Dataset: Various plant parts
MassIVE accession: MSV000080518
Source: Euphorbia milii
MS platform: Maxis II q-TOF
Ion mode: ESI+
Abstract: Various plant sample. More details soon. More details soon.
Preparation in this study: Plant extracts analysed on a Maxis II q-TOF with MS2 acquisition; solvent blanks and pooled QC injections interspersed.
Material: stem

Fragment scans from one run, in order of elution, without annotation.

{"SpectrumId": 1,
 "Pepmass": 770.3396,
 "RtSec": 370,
 "mz_values": [120.043,148.075,188.066,256.059,257.062,258.064,259.068,295.168,296.174,297.176,313.177,314.181,315.184,316.190,456.152,456.213,457.155,458.158,770.340],
 "intensity_values": [0.02,0.02,0.04,0.26,0.29,0.14,0.03,0.03,0.03,0.03,0.11,0.16,0.09,0.03,0.85,0.03,0.19,0.03,1.00]}

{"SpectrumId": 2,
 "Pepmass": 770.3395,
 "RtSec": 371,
 "mz_values": [148.074,188.069,256.058,257.063,258.065,259.070,295.164,296.171,297.174,313.179,314.182,315.185,316.194,456.153,457.153,458.168,770.341],
 "intensity_values": [0.02,0.03,0.19,0.19,0.09,0.02,0.02,0.04,0.02,0.06,0.09,0.05,0.01,0.73,0.20,0.02,1.00]}

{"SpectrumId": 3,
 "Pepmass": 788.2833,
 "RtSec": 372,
 "mz_values": [120.083,148.075,149.077,257.067,269.191,278.042,279.177,283.104,295.066,296.062,297.187,335.161,336.164,337.169,395.183,395.254,396.185,397.191,414.105,415.089,415.143,416.090,416.162,417.084,434.173,435.176,472.127,472.163,730.356,772.372,786.305,788.284],
 "intensity_values": [0.04,1.00,0.05,0.03,0.02,0.05,0.03,0.10,0.11,0.02,0.02,0.22,0.04,0.02,0.54,0.03,0.15,0.02,0.08,0.79,0.03,0.25,0.16,0.02,0.38,0.05,0.08,0.02,0.04,0.06,0.06,0.61]}

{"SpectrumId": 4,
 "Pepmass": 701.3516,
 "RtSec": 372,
 "mz_values": [120.043,134.060,135.062,175.075,197.095,211.111,225.126,227.102,249.165,253.096,254.100,255.138,267.174,268.173,271.107,272.109,277.160,285.183,295.168,296.174,313.182,314.181,355.188,428.223,565.271,566.268,583.274,584.291,625.294,626.298,643.302,644.304,645.309],
 "intensity_values": [0.06,1.00,0.08,0.03,0.02,0.02,0.07,0.03,0.03,0.56,0.06,0.02,0.21,0.05,0.71,0.13,0.10,0.02,0.29,0.06,0.23,0.03,0.07,0.02,0.11,0.05,0.04,0.03,0.06,0.02,0.75,0.30,0.06]}

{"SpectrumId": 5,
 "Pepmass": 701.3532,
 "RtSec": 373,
 "mz_values": [120.044,134.059,135.065,175.073,197.132,211.108,225.122,227.105,239.179,249.162,253.096,254.098,267.173,268.171,269.093,271.106,271.160,272.108,277.155,295.167,296.173,297.175,313.176,314.184,355.185,356.192,428.221,565.269,566.278,583.281,584.290,625.293,643.300,644.307,645.302],
 "intensity_values": [0.08,1.00,0.11,0.02,0.02,0.03,0.03,0.04,0.04,0.02,0.58,0.08,0.25,0.03,0.04,0.89,0.03,0.13,0.08,0.33,0.07,0.02,0.16,0.04,0.06,0.03,0.02,0.15,0.04,0.07,0.04,0.06,0.89,0.35,0.06]}

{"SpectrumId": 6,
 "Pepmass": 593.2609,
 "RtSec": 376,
 "mz_values": [279.073,280.075,337.176,337.226,338.176,593.262],
 "intensity_values": [1.00,0.18,0.41,0.03,0.07,0.48]}

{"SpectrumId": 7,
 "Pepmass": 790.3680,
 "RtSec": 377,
 "mz_values": [148.076,149.079,269.189,279.174,283.107,297.125,416.161,417.165,420.156,434.170,435.174,730.345,731.353,772.359,790.370],
 "intensity_values": [1.00,0.09,0.04,0.03,0.27,0.04,0.13,0.03,0.03,0.32,0.09,0.07,0.03,0.03,0.58]}

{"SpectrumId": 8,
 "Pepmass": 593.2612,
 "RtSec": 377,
 "mz_values": [279.072,280.075,337.174,338.179,593.262],
 "intensity_values": [1.00,0.14,0.41,0.06,0.46]}

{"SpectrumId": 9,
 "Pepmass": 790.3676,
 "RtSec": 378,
 "mz_values": [148.075,149.078,269.188,279.175,283.109,297.121,416.160,417.162,434.171,435.172,730.344,731.351,772.360,790.369],
 "intensity_values": [1.00,0.10,0.03,0.02,0.03,0.02,0.10,0.03,0.34,0.08,0.05,0.03,0.03,0.52]}

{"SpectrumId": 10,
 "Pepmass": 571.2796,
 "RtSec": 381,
 "mz_values": [120.045,121.047,239.080,257.091,258.094,269.189,279.172,297.183,298.187,315.193],
 "intensity_values": [1.00,0.09,0.05,0.53,0.10,0.05,0.04,0.11,0.02,0.07]}

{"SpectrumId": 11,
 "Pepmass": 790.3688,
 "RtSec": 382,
 "mz_values": [148.075,149.078,269.188,279.174,297.121,297.184,416.159,417.159,434.169,435.173,730.349,731.349,772.360,790.370],
 "intensity_values": [1.00,0.09,0.04,0.04,0.03,0.03,0.11,0.03,0.35,0.10,0.06,0.03,0.03,0.52]}

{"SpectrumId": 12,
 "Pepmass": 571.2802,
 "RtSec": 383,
 "mz_values": [120.045,121.047,229.121,239.081,251.178,257.091,258.094,269.188,279.173,297.183,298.186,315.193],
 "intensity_values": [1.00,0.09,0.02,0.06,0.02,0.58,0.10,0.06,0.05,0.12,0.02,0.08]}

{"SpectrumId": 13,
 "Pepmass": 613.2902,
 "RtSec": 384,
 "mz_values": [92.050,119.087,120.045,121.048,133.085,135.081,147.116,157.099,164.070,171.116,175.108,177.112,187.112,195.116,209.134,211.147,213.125,237.130,239.081,241.120,241.194,251.179,253.194,257.090,258.096,269.189,270.192,279.172,297.184,301.120,398.206,415.253,416.221,417.223,535.263,553.266],
 "intensity_values": [0.03,0.04,1.00,0.12,0.03,0.03,0.06,0.07,0.11,0.08,0.08,0.04,0.03,0.04,0.05,0.04,0.06,0.06,0.14,0.05,0.06,0.08,0.05,0.78,0.14,0.33,0.09,0.18,0.22,0.07,0.06,0.03,0.26,0.07,0.03,0.08]}

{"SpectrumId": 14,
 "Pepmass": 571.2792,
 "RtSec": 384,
 "mz_values": [120.045,121.048,239.080,257.090,258.093,269.189,279.172,297.184,315.195],
 "intensity_values": [1.00,0.08,0.05,0.49,0.07,0.04,0.04,0.12,0.07]}

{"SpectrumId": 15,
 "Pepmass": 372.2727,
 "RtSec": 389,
 "mz_values": [71.088,109.103,113.131,153.054,165.091,183.101,184.105,201.110,243.123,295.227,313.175],
 "intensity_values": [0.03,0.03,0.03,0.03,0.05,1.00,0.12,0.16,0.03,0.05,0.03]}

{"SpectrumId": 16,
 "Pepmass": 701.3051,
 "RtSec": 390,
 "mz_values": [120.045,134.059,135.062,176.070,253.096,265.159,271.106,272.110,275.137,283.166,293.152,311.164,312.169,388.245,503.303,641.290,701.304],
 "intensity_values": [0.03,1.00,0.07,0.04,0.13,0.06,0.72,0.12,0.02,0.03,0.08,0.16,0.02,0.03,0.04,0.04,0.16]}

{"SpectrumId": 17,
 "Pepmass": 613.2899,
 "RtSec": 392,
 "mz_values": [119.086,120.044,121.048,133.087,145.101,147.116,157.100,171.116,175.111,177.111,185.133,195.116,197.131,209.131,211.146,213.125,227.139,227.178,239.080,241.119,241.192,251.179,257.090,258.093,269.189,270.193,279.173,280.177,297.183,298.185,398.211,415.251,416.221,417.226,553.268,613.292],
 "intensity_values": [0.04,1.00,0.08,0.05,0.03,0.06,0.07,0.07,0.07,0.04,0.03,0.05,0.04,0.07,0.03,0.03,0.03,0.03,0.15,0.05,0.04,0.08,0.76,0.13,0.34,0.08,0.21,0.03,0.21,0.05,0.05,0.06,0.22,0.06,0.04,0.04]}

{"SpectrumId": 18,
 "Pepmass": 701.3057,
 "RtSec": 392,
 "mz_values": [120.045,134.060,135.063,176.070,253.096,265.157,271.106,272.110,275.142,283.169,293.152,311.160,312.167,353.175,641.284,701.305],
 "intensity_values": [0.03,1.00,0.09,0.03,0.13,0.05,0.69,0.13,0.03,0.03,0.09,0.12,0.03,0.02,0.03,0.11]}

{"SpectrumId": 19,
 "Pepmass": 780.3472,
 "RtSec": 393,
 "mz_values": [120.044,138.056,253.118,254.080,255.083,255.136,267.172,277.157,285.183,295.168,296.170,313.179,314.182,355.186,356.193,373.199,432.215,450.226,451.234,492.243,510.251,511.253],
 "intensity_values": [0.06,0.05,0.03,1.00,0.16,0.03,0.05,0.03,0.03,0.18,0.03,0.89,0.19,0.08,0.02,0.03,0.06,0.09,0.03,0.02,0.13,0.04]}

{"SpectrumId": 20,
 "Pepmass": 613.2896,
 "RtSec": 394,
 "mz_values": [120.044,121.048,133.086,145.099,147.118,157.101,159.117,171.116,175.110,177.111,195.114,197.132,209.131,211.145,213.126,227.143,227.179,235.148,239.081,241.122,241.192,251.178,253.196,257.090,258.095,269.188,270.192,279.174,280.174,297.182,398.210,415.254,416.220,417.224,553.261,613.287],
 "intensity_values": [1.00,0.09,0.09,0.05,0.05,0.06,0.03,0.09,0.09,0.08,0.04,0.04,0.05,0.04,0.05,0.05,0.04,0.03,0.16,0.06,0.04,0.11,0.03,0.84,0.14,0.28,0.07,0.18,0.04,0.16,0.05,0.10,0.26,0.06,0.04,0.05]}

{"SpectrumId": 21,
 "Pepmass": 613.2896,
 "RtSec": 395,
 "mz_values": [89.063,107.089,120.044,133.085,147.115,157.097,159.115,171.114,175.112,175.140,177.111,195.114,199.115,202.131,209.131,227.138,227.174,237.126,239.084,241.121,241.194,251.178,253.195,255.140,257.089,258.090,269.188,279.172,297.184,298.184,398.207,415.251,416.221,417.227,535.264,613.285],
 "intensity_values": [0.06,0.05,1.00,0.18,0.08,0.10,0.04,0.07,0.04,0.05,0.14,0.10,0.06,0.04,0.11,0.06,0.08,0.06,0.18,0.04,0.04,0.07,0.04,0.09,0.71,0.12,0.39,0.28,0.19,0.06,0.06,0.14,0.27,0.05,0.05,0.05]}

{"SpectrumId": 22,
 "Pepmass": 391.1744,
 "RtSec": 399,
 "mz_values": [92.051,109.103,120.044,121.048,136.039,137.041,149.023,237.065,249.165,253.123,255.075,256.077,266.122,267.172,273.085,274.087,295.169,313.179,314.184,355.189],
 "intensity_values": [0.03,0.02,0.82,0.10,0.51,0.04,0.03,0.08,0.02,0.02,1.00,0.20,0.02,0.04,0.29,0.04,0.15,0.25,0.09,0.03]}

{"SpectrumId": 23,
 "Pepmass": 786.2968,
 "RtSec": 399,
 "mz_values": [160.034,277.057,335.159,336.166,395.180,396.091,396.184,414.105,415.108,416.108,786.301],
 "intensity_values": [0.03,0.02,0.11,0.03,0.23,0.02,0.06,0.70,0.19,0.02,1.00]}

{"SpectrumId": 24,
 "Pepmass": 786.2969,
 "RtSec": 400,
 "mz_values": [160.037,277.056,335.161,336.162,395.181,396.184,414.105,414.173,415.108,416.107,786.299],
 "intensity_values": [0.03,0.04,0.14,0.03,0.26,0.04,0.87,0.03,0.22,0.02,1.00]}

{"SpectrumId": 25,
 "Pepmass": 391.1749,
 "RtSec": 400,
 "mz_values": [120.044,121.047,136.039,137.043,149.022,237.064,249.160,253.121,255.075,255.131,256.079,257.082,267.171,273.085,274.089,277.159,295.168,296.172,313.177,314.180,355.188],
 "intensity_values": [0.75,0.07,0.44,0.05,0.05,0.07,0.02,0.02,1.00,0.03,0.14,0.02,0.04,0.23,0.04,0.03,0.12,0.03,0.24,0.07,0.02]}

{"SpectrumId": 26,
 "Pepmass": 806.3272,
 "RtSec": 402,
 "mz_values": [120.044,171.116,173.095,211.114,225.126,227.103,237.127,239.175,249.162,253.122,255.075,256.078,266.165,267.174,268.177,269.092,277.156,278.158,295.167,296.171,313.181,314.184,337.179,339.155,355.189,374.114,396.193,414.204,415.209,432.215,433.222,492.239,549.239,552.259,553.266,686.282],
 "intensity_values": [0.28,0.02,0.03,0.02,0.03,0.02,0.02,0.03,0.07,0.03,1.00,0.12,0.03,0.33,0.07,0.06,0.08,0.02,0.62,0.13,0.12,0.03,0.05,0.02,0.13,0.06,0.02,0.15,0.04,0.18,0.07,0.05,0.04,0.08,0.02,0.03]}

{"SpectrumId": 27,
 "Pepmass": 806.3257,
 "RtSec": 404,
 "mz_values": [120.045,121.048,138.054,171.116,173.095,211.112,225.128,227.108,237.064,239.176,249.163,253.122,255.076,256.079,266.166,267.173,268.176,269.091,277.158,278.160,295.169,296.171,313.179,314.182,337.178,355.188,356.193,374.113,396.197,414.207,415.209,432.216,433.220,492.239,549.243,552.260],
 "intensity_values": [0.30,0.03,0.05,0.03,0.03,0.02,0.03,0.03,0.03,0.03,0.05,0.04,1.00,0.15,0.02,0.33,0.06,0.04,0.13,0.02,0.67,0.14,0.12,0.03,0.06,0.09,0.02,0.09,0.03,0.15,0.06,0.22,0.06,0.07,0.04,0.07]}

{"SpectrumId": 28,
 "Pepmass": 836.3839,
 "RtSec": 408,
 "mz_values": [120.044,134.061,251.079,255.075,267.174,269.091,270.094,295.165,296.174,313.176,406.142,432.215,510.246,778.334,779.334,780.339],
 "intensity_values": [0.02,0.05,0.02,0.02,0.02,1.00,0.16,0.06,0.02,0.03,0.03,0.03,0.02,0.31,0.12,0.02]}

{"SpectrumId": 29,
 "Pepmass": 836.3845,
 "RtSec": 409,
 "mz_values": [134.059,267.177,269.091,270.092,295.166,313.178,778.332,779.336,780.344],
 "intensity_values": [0.04,0.03,1.00,0.15,0.08,0.02,0.28,0.16,0.03]}

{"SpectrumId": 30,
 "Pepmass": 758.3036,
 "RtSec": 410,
 "mz_values": [269.090,291.070,353.169,428.122,429.128,758.306],
 "intensity_values": [0.07,0.05,0.10,0.84,0.22,1.00]}
